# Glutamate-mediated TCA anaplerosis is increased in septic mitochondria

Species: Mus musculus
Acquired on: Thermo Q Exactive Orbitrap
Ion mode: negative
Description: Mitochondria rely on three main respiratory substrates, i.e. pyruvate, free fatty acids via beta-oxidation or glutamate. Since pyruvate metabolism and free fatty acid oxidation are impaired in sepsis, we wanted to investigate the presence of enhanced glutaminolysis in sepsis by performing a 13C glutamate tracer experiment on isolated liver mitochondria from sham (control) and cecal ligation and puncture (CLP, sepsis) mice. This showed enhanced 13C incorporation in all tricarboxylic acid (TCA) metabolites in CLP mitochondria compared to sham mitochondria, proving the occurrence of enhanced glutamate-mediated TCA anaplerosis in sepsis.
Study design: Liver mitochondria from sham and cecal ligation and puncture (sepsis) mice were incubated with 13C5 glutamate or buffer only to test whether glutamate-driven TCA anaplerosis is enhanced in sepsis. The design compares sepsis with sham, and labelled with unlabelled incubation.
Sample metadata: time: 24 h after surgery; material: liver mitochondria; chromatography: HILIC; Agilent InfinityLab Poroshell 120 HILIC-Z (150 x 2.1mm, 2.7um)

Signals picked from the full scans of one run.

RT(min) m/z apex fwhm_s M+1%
33.71 332.272 4.1e5 37 -
33.71 559.490 2.3e5 30 -
33.72 345.284 2.9e6 32 19
33.72 206.164 2.4e5 46 -
33.72 523.333 2.1e5 29 -
33.75 529.464 3.7e5 42 -
33.76 558.487 6.0e5 31 -
33.78 586.518 2.3e5 31 -
33.79 331.268 2.6e6 34 -
33.79 478.295 1.2e6 28 -
33.80 491.361 2.4e5 34 -
33.83 459.328 3.1e5 23 -
33.84 159.103 3.8e6 36 -
33.84 214.182 1.5e6 46 -
33.85 283.265 5.2e6 31 -
33.86 660.350 3.2e5 54 -
33.92 463.308 1.9e6 11 28
33.92 479.299 3.3e5 27 -
33.92 439.263 2.8e5 11 -
33.94 215.185 2.1e5 44 -
33.95 491.379 2.2e5 23 -
33.95 377.274 2.4e5 42 -
33.97 581.367 1.2e6 23 -
33.99 301.218 2.1e5 18 24
34.00 337.237 3.8e5 25 27
34.01 443.387 3.0e5 14 -
34.03 452.280 1.3e6 20 -
34.03 582.370 2.2e5 21 -
34.04 580.363 3.7e6 22 -
34.05 329.249 4.7e6 12 22
34.05 200.946 3.9e5 21 -
34.06 453.283 3.0e5 20 -
34.07 241.106 1.1e6 29 12
34.07 411.253 6.4e5 13 -
34.07 526.461 4.6e5 15 38
34.07 275.011 2.8e5 16 -
34.07 331.037 2.2e5 17 -
34.07 506.327 2.1e5 22 -
34.08 365.268 2.3e6 16 21
34.08 113.022 1.6e6 29 -
